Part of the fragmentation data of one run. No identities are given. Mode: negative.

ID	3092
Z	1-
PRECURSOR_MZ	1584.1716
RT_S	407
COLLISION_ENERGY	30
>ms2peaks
(78.9574;864)
(88.4153;669)
(112.9575;607)
(174.5779;605)
(196.3336;718)
(257.5371;713)
(304.2508;4599)
(313.0669;756)
(314.0479;759)
(333.2803;9999)
(334.2851;3051)
(713.5566;1328)
(780.5959;773)
(781.5916;918)

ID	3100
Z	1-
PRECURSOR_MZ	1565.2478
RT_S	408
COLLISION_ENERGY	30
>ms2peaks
(76.3277;768)
(91.6035;720)
(103.1373;691)
(210.0886;608)
(288.6243;630)
(304.2589;3161)
(333.2805;9999)
(334.2831;3852)
(388.5733;671)
(461.2789;710)
(464.3155;900)
(712.1107;989)
(780.5843;1583)
(781.5987;3203)

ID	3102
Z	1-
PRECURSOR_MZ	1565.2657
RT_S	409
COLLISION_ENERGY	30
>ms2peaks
(92.4725;923)
(135.7647;871)
(264.0558;826)
(302.9734;804)
(304.2625;3266)
(333.2801;9999)
(334.2838;5400)
(340.1997;882)
(624.7139;936)
(781.5897;3220)
(844.0182;1103)
(891.8269;1039)

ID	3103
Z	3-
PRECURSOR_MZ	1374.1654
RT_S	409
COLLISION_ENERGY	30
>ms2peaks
(99.0775;1483)
(113.0230;2444)
(122.8982;1813)
(129.0010;1503)
(140.6687;1455)
(158.2812;1662)
(304.2520;7323)
(304.7586;1745)
(333.2808;9999)
(368.2621;1810)
(631.8038;1712)
(711.4268;2308)
(730.4626;1566)
(780.5964;3371)
(844.1646;1781)
(886.5375;1863)
(1804.9469;1653)

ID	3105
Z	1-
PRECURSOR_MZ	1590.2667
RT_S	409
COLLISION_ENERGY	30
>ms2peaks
(74.6897;286)
(78.9577;371)
(80.4672;357)
(304.2293;933)
(304.2714;663)
(312.0305;370)
(333.2800;9999)
(334.2846;2907)
(446.3064;316)
(464.3123;474)
(713.3215;433)
(780.5873;2423)
(781.6027;2494)

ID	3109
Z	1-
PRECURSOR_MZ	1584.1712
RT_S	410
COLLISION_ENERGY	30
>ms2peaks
(100.4671;794)
(116.4689;811)
(117.5589;992)
(157.1087;886)
(198.3264;987)
(281.2450;850)
(281.5489;868)
(304.2400;4231)
(333.2803;9999)
(334.2836;1599)
(712.0091;1315)
(1098.7848;933)

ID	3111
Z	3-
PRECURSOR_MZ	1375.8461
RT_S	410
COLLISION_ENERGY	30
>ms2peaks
(88.0033;5478)
(138.8735;5776)
(185.1476;4951)
(304.2318;9999)
(304.2667;9501)
(333.2822;7958)
(637.6024;5888)
(711.3921;7612)
(1176.7002;5522)
(2006.1083;5971)

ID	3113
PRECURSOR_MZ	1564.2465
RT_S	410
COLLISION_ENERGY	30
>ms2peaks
(112.6426;337)
(123.1573;384)
(302.5948;327)
(304.2253;457)
(304.2587;1255)
(319.9629;385)
(333.2800;9999)
(334.2861;641)
(407.2473;365)
(464.3152;437)
(780.5926;3964)
(1549.5074;410)

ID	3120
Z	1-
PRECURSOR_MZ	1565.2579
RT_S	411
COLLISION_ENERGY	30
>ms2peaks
(82.1429;876)
(85.5489;756)
(125.5280;984)
(304.2307;2002)
(304.2666;1824)
(324.3805;871)
(333.2784;9999)
(334.2828;3349)
(475.5043;973)
(780.5906;4204)
(781.5930;4113)
(902.5164;1124)
(962.1989;1006)

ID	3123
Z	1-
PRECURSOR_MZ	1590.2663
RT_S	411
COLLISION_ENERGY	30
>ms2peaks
(184.3712;1577)
(206.0744;1926)
(304.2326;9296)
(326.9939;1701)
(333.2803;9999)
(401.2363;1755)
(416.8515;2178)
(614.2914;2003)
(713.5736;2649)
(780.5765;1866)

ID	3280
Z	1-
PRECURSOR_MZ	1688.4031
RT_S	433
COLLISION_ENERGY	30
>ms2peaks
(78.9577;6596)
(89.9243;1034)
(151.0546;1123)
(168.0424;5776)
(304.2400;6293)
(534.7638;1117)
(799.6714;7685)
(800.6699;9999)

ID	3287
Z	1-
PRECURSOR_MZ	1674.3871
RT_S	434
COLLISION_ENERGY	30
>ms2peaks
(70.7388;970)
(73.8941;994)
(78.9575;7699)
(90.9050;1243)
(99.7795;1094)
(168.0426;6069)
(304.2538;5678)
(501.1449;1139)
(591.2015;1152)
(711.5004;1410)
(799.6700;9999)
(800.6793;7577)
(1201.3667;1417)
(1572.4078;1269)

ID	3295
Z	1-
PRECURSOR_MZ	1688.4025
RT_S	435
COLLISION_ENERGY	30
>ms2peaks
(78.9577;9696)
(168.0421;7621)
(191.8891;655)
(304.2596;2055)
(401.4150;723)
(711.4839;934)
(711.6277;648)
(799.6686;8637)
(800.6707;9999)

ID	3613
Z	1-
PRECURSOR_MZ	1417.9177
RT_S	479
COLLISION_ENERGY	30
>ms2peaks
(78.9580;1304)
(152.9956;2929)
(253.2176;6669)
(279.2334;9999)
(304.2284;2700)
(843.7147;1473)
(1417.9060;2898)

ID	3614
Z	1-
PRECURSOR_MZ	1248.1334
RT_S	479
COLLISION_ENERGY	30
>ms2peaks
(217.2783;352)
(283.2646;9999)
(304.2330;1669)
(337.1450;413)
(396.6807;412)
(711.5854;472)

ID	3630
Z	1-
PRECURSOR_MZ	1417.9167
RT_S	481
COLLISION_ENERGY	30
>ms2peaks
(70.9957;500)
(78.9579;929)
(152.9948;3877)
(227.2024;2398)
(253.2189;4135)
(279.2330;9999)
(304.2281;1356)
(304.2690;905)
(397.2777;554)
(415.2283;838)
(521.6877;660)
(712.5837;695)
(801.4246;752)
(1153.8433;581)
(1417.8958;2353)

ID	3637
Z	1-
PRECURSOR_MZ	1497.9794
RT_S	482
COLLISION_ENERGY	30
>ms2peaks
(78.9577;2807)
(100.9436;279)
(152.9951;3899)
(279.2013;301)
(279.2327;9999)
(304.2484;1594)
(329.2496;1424)
(415.2241;552)
(695.4642;575)
(711.5938;521)
(1088.9613;361)

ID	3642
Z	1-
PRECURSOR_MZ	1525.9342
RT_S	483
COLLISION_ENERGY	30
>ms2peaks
(124.7653;2289)
(142.9786;2331)
(152.9955;3366)
(176.2838;2568)
(188.6405;2561)
(203.5799;2479)
(230.6506;2364)
(253.2184;3156)
(279.2325;9999)
(304.2284;7665)
(304.2673;5678)
(712.6875;2798)
(712.8044;3867)

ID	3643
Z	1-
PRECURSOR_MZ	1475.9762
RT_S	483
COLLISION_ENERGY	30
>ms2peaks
(78.9575;3322)
(172.1751;2817)
(237.9559;2593)
(279.2325;9999)
(280.2368;4960)
(304.2632;9965)
(346.2838;3830)
(713.0894;5341)
(885.6586;2651)
(991.2032;3015)
(1346.7715;3589)
(1451.3983;3217)

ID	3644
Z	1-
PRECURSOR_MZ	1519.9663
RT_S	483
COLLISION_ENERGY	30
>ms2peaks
(95.4893;1754)
(109.4279;1877)
(128.0722;1581)
(147.6631;1819)
(279.2336;9999)
(304.2569;7172)
(562.8151;1941)
(711.5413;2401)
(719.2374;2030)
(1367.3352;2029)

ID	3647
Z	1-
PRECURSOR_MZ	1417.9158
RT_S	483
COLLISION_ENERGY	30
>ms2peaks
(152.9946;2656)
(227.2003;1477)
(253.2180;2071)
(279.2332;9999)
(304.2422;7441)
(393.1897;1701)
(560.4191;1566)

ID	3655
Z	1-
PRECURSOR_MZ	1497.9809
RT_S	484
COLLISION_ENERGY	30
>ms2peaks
(78.9576;2448)
(151.0064;349)
(152.9949;3227)
(279.2329;9999)
(280.2368;361)
(304.2238;680)
(304.2638;1170)
(329.2496;745)
(343.3116;330)
(369.4476;316)
(415.2247;1691)
(424.7727;312)
(433.2410;386)
(483.5186;332)
(588.8864;402)
(695.4699;604)
(712.8807;535)
(1203.4265;388)
(1400.9934;393)

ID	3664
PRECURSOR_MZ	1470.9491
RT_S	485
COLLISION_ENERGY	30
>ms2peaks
(78.9581;612)
(152.9945;2597)
(208.8054;296)
(254.9454;375)
(271.2210;288)
(279.2330;9999)
(280.2355;2394)
(304.2328;1700)
(415.2251;421)
(505.9507;308)
(713.0953;446)
(853.4366;472)
(854.4467;347)
(1279.9197;399)
(1470.9497;497)

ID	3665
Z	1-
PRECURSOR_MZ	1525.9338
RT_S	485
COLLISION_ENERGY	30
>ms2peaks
(71.1442;5039)
(94.2787;5683)
(96.2086;5873)
(125.1743;5605)
(160.1769;5488)
(279.2328;8046)
(303.3940;5361)
(304.2249;9999)
(711.6083;6044)
(1289.3978;6323)

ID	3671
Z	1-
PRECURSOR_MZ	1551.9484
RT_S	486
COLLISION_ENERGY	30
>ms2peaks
(73.6757;1670)
(79.9034;1770)
(120.6273;2179)
(223.4992;1899)
(279.2335;8534)
(304.2448;9999)
(518.4100;2340)

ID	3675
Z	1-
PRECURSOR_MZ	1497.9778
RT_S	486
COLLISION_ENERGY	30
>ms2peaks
(77.9629;1326)
(78.9578;2152)
(152.9948;2573)
(279.2321;9999)
(304.2554;6772)
(374.2193;1390)
(711.5391;2115)
(839.3578;1439)

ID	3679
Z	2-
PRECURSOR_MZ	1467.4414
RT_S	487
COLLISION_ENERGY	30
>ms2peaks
(78.9575;875)
(137.9952;685)
(152.9954;825)
(196.2102;575)
(279.2326;9999)
(280.2380;1395)
(304.2531;3466)
(711.4755;1294)
(985.9973;729)
(1179.2953;794)
(1454.3848;784)
(1497.8627;866)
(1552.0045;709)

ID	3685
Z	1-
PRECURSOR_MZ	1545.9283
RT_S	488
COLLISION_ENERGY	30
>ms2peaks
(76.5938;2541)
(83.5054;2925)
(124.5947;2536)
(144.8170;3139)
(184.1111;2778)
(188.1677;2741)
(288.9178;4104)
(304.2630;9999)
(329.0591;2807)
(344.9451;4831)
(348.5479;2832)

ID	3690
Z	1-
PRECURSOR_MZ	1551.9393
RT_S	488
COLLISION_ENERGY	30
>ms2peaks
(71.9257;2524)
(98.4788;2425)
(114.9615;1918)
(130.6787;2199)
(224.6733;1811)
(279.2336;9999)
(304.2423;9286)
(344.8253;2103)
(500.5782;1983)
(711.5038;2600)

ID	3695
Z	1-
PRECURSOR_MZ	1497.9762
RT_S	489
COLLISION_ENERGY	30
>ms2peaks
(76.8922;2607)
(95.8843;2398)
(152.9946;3969)
(206.2086;3125)
(279.2330;9999)
(303.2360;2900)
(304.2283;6943)
(305.2489;3715)
(376.2112;2632)
(499.4246;3037)
(711.5289;8110)
(953.6428;2863)

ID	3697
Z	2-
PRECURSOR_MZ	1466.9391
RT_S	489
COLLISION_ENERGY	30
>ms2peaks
(78.3307;632)
(78.9579;810)
(100.1725;567)
(128.4499;563)
(279.2332;9999)
(304.2299;1852)
(614.3699;652)
(1256.2230;602)
(2499.7490;690)

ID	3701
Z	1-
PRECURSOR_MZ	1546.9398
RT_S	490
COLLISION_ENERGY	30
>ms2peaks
(74.2973;2179)
(179.9601;1866)
(237.9713;2033)
(304.2316;9999)
(344.9492;2468)
(436.9890;4428)
(454.9057;2425)
(579.6420;2082)
(713.2469;2136)
(728.2221;2005)
(790.7646;2099)

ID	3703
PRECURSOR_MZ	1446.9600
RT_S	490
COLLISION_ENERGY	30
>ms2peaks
(279.2338;4680)
(304.2427;9999)
(524.9094;2145)
(711.5004;2863)
(762.6903;2136)
(765.7964;2588)

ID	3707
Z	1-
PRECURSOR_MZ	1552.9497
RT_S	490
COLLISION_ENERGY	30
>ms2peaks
(81.6984;1760)
(90.7713;1844)
(90.7992;1985)
(147.8448;2130)
(157.1598;2254)
(279.2335;3064)
(285.4799;2109)
(304.2520;9999)
(437.6580;2130)
(668.9271;2225)
(711.4930;3537)

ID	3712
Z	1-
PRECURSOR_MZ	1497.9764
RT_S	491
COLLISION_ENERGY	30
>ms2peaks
(78.9578;1511)
(104.1053;1136)
(152.9950;6674)
(279.2337;9999)
(304.2567;5546)
(305.2474;1853)
(548.9976;1423)
(692.3600;1313)
(705.3493;1265)
(712.4869;1510)
(712.6168;1852)
(1437.0292;1277)

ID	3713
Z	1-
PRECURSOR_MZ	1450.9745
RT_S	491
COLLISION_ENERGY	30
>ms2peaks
(78.9577;4284)
(96.9684;603)
(152.9949;5073)
(153.9985;565)
(154.9994;377)
(279.2330;9999)
(280.2364;7226)
(281.2393;1957)
(282.2426;227)
(304.2528;239)
(415.2261;1252)
(416.2301;1221)
(417.2313;490)
(433.2330;370)
(434.2386;332)
(435.2419;186)
(695.4667;564)
(696.4706;1322)
(697.4736;1263)
(698.4738;495)
(1450.9736;1002)

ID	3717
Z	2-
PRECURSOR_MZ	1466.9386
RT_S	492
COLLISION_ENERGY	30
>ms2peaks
(78.2007;1324)
(105.5935;1176)
(130.5174;1113)
(208.2064;1538)
(279.2328;9999)
(304.2236;2600)
(304.2635;2663)
(353.2633;1100)
(482.4119;1272)
(711.5335;1599)
(729.6790;1319)
(1163.8721;1697)
(2496.1182;1442)

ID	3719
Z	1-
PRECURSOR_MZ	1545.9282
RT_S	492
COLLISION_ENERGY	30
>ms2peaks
(70.8080;2356)
(75.7865;1874)
(80.7833;1777)
(106.8515;1968)
(108.7123;1821)
(151.0889;2461)
(214.9350;1908)
(279.2330;3464)
(288.9206;2190)
(304.2461;9999)
(344.9439;2695)
(436.9921;2649)
(713.2717;1891)

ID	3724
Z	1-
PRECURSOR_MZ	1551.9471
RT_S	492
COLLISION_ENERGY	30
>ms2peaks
(107.9591;1820)
(117.5655;1442)
(133.4270;1867)
(139.8282;1706)
(247.3024;1961)
(279.2333;9999)
(304.2589;8485)
(388.3245;1968)
(712.9990;2064)
(753.6835;1837)
(1365.0543;2170)

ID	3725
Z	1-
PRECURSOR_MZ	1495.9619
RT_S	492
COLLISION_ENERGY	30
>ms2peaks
(78.9525;518)
(78.9575;659)
(152.9786;582)
(152.9948;2785)
(189.0746;579)
(279.2330;9999)
(304.2554;2932)
(305.2484;2817)
(415.2231;946)
(645.8350;785)
(711.5443;689)
(878.5257;724)
(1045.7344;735)
(1307.2455;745)
(1390.9969;770)

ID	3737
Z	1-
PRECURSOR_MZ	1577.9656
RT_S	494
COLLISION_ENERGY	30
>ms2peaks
(89.2756;3349)
(99.3924;3686)
(126.9284;3598)
(191.6184;3603)
(216.4576;3352)
(225.9507;4091)
(279.2315;5869)
(304.2281;9999)
(304.2688;7333)
(324.7059;3940)
(1273.1837;4182)

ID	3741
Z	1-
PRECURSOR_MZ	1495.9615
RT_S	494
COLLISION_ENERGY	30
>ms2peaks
(78.9577;904)
(103.8695;127)
(134.9840;167)
(152.9950;1815)
(254.9438;267)
(279.2331;9999)
(279.2688;161)
(304.2457;641)
(305.2492;2086)
(415.2248;1274)
(441.2425;148)
(712.7523;115)
(853.4271;954)
(879.4561;775)
(1102.2273;149)
(1495.9730;1516)

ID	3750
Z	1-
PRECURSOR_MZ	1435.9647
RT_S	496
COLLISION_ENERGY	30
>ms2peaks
(78.9579;3332)
(109.0994;839)
(152.9953;3303)
(157.1061;909)
(158.9253;912)
(239.1432;795)
(267.2335;1930)
(279.2339;9999)
(304.2339;3767)
(711.4549;1555)

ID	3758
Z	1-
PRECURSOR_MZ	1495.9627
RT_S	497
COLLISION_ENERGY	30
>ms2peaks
(78.9577;949)
(130.8894;165)
(152.9947;2282)
(240.8181;173)
(254.9449;349)
(279.2330;9999)
(279.2680;216)
(304.2337;885)
(305.2487;2406)
(415.2263;1120)
(522.4347;189)
(560.1178;210)
(853.4343;679)
(879.4550;719)
(1408.7863;189)
(1495.9619;1645)

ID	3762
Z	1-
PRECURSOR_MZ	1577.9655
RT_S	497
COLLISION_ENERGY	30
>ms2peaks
(95.1995;2079)
(95.8942;2357)
(96.8187;2015)
(167.0201;2462)
(279.2337;4809)
(304.2574;9999)
(335.0151;2304)
(621.8799;2588)
(648.3917;2395)
(712.0038;3203)
(882.3219;2590)

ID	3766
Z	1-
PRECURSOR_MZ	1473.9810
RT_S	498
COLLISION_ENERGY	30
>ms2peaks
(78.9578;2993)
(96.9683;357)
(152.9949;3921)
(279.2330;9999)
(304.2578;269)
(305.2487;1907)
(415.2258;1588)
(433.2366;467)
(441.2425;278)
(695.4692;917)
(721.4837;1109)
(751.4903;102)
(1473.9805;660)

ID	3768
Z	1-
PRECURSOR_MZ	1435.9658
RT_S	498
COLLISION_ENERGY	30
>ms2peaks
(78.9576;3964)
(152.9949;3354)
(169.0207;846)
(241.1996;892)
(258.7785;787)
(267.2353;2507)
(279.2328;9999)
(304.2386;3774)
(415.2256;1308)
(441.7600;839)

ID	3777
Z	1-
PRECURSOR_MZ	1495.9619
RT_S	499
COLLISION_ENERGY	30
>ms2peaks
(78.9580;792)
(124.9478;508)
(152.9949;3147)
(279.2330;9999)
(280.2374;2671)
(304.2193;922)
(304.2609;2108)
(305.2502;2176)
(318.8756;560)
(415.2272;677)
(482.6554;498)
(712.8558;989)
(1112.2275;606)
(1210.4056;671)
(1241.7878;616)

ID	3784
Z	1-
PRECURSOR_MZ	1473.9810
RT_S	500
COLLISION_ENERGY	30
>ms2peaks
(78.9576;2822)
(96.9684;219)
(152.9951;4445)
(253.2173;716)
(279.2329;9999)
(281.2487;216)
(304.2372;972)
(304.2733;230)
(305.2488;1717)
(415.2282;1189)
(433.2389;354)
(593.8892;239)
(695.4653;728)
(713.0809;224)
(721.4790;856)
(732.2861;207)
(1223.1041;201)
(1233.9320;230)
(1293.9373;234)
(1335.9943;214)
(1399.7645;194)
(1473.9609;359)

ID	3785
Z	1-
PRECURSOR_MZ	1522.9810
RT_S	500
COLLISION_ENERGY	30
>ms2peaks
(74.8596;1211)
(97.7064;1150)
(171.6637;1294)
(279.2339;9999)
(304.2362;6142)
(306.1038;1368)
(404.3681;1328)
(466.5031;1356)
(711.4430;1699)
(983.4483;1327)
(1311.0261;1241)

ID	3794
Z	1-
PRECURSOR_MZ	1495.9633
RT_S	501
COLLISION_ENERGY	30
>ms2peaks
(78.9578;1114)
(128.8421;731)
(152.9949;2861)
(184.9185;600)
(198.2148;640)
(199.8605;675)
(234.7922;766)
(241.0043;754)
(279.2328;9999)
(281.2473;1139)
(304.2219;1279)
(304.2616;3032)
(409.1992;715)
(415.2231;743)
(829.1986;687)

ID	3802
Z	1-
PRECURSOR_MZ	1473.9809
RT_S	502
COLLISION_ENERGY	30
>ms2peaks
(78.9577;3457)
(96.9686;592)
(152.9949;5361)
(279.2330;9999)
(279.2847;168)
(281.2485;2362)
(303.2327;1074)
(304.2504;733)
(305.2490;177)
(415.2246;1787)
(433.2371;742)
(595.4294;133)
(666.0095;156)
(695.4680;278)
(697.4847;1116)
(712.4008;154)
(719.4709;906)
(721.4777;208)
(914.2414;144)
(1473.9813;924)

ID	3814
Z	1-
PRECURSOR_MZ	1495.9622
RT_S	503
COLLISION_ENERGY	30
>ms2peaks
(73.9104;294)
(77.0787;257)
(78.9579;1700)
(84.9230;327)
(152.9947;3156)
(165.1467;315)
(254.9449;530)
(279.2328;9999)
(281.2484;2500)
(303.2329;981)
(304.2608;1140)
(307.3007;281)
(415.2281;568)
(539.1309;346)
(855.4518;662)
(877.4457;530)
(1495.9465;1817)

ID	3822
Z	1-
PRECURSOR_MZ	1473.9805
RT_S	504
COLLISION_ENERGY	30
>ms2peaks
(78.9578;3225)
(96.9685;373)
(152.9949;4987)
(279.1966;119)
(279.2077;166)
(279.2330;9999)
(281.2486;2922)
(303.2329;1185)
(304.2407;316)
(305.2494;249)
(415.2261;1658)
(417.2409;355)
(433.2364;526)
(439.2260;145)
(695.4641;243)
(697.4837;854)
(712.4910;108)
(719.4666;778)
(855.4583;108)
(1473.9647;839)

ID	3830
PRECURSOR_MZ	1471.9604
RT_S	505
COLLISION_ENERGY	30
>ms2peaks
(78.9576;1152)
(152.9948;2363)
(214.9517;234)
(279.2329;9999)
(281.2488;1882)
(304.2455;1516)
(332.2622;249)
(415.2257;1239)
(424.7547;260)
(501.4973;257)
(514.9505;267)
(602.3033;263)
(712.6225;417)
(853.4396;480)
(1152.9979;276)

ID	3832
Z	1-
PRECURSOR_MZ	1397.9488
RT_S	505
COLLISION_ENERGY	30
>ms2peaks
(78.9576;3962)
(107.8960;579)
(152.9949;6616)
(185.7745;555)
(227.2017;3642)
(253.2168;4060)
(279.2328;9999)
(281.2493;3383)
(304.2307;1959)
(415.2337;854)
(643.4306;847)
(697.4789;897)
(712.0007;811)
(712.1800;766)
(842.6453;633)
(1131.0815;567)
(1397.9301;857)

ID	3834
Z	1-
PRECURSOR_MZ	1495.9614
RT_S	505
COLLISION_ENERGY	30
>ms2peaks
(78.9577;593)
(148.1252;485)
(152.9949;2759)
(279.2331;9999)
(281.2490;2273)
(303.2338;637)
(304.2576;2479)
(428.8491;641)
(477.9395;547)
(489.0654;568)
(643.6649;534)
(712.7472;675)
(1234.7717;667)

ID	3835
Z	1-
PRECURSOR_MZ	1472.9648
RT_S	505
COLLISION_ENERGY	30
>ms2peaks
(78.9578;1313)
(152.9947;2746)
(238.1438;193)
(279.2328;9999)
(280.2356;2951)
(281.2488;2519)
(282.2502;257)
(304.2301;645)
(304.2668;307)
(415.2260;1067)
(711.5375;295)
(853.4391;250)
(854.4407;278)
(856.4600;233)
(1472.9611;1622)

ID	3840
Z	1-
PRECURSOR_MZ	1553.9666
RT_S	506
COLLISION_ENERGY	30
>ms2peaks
(77.4299;2510)
(100.6732;2145)
(140.6113;1979)
(230.3585;1927)
(279.2332;9999)
(304.2584;7470)
(413.3569;2186)
(539.8589;1874)
(678.9099;2109)
(699.4956;1931)
(711.4938;2629)
(788.9348;2073)

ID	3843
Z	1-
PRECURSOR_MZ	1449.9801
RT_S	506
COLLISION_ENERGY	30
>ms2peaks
(78.9577;2612)
(96.9684;389)
(152.9949;3803)
(279.2329;9999)
(281.2486;1919)
(304.2379;166)
(415.2259;1399)
(417.2428;149)
(433.2360;522)
(695.4679;826)
(697.4825;775)
(1449.9600;560)

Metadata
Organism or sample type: Homo sapiens
Instrument: Thermo Q Exactive HF hybrid Orbitrap
Study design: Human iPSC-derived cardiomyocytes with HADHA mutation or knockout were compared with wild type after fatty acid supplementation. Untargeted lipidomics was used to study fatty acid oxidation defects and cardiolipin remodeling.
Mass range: highmz
Material: iPSC-derived cardiomyocytes
Genotype: HADHA mutant
Method: reversed phase C18, negative mode
Treatment: fatty acid supplementation
Time: 12 days
Study: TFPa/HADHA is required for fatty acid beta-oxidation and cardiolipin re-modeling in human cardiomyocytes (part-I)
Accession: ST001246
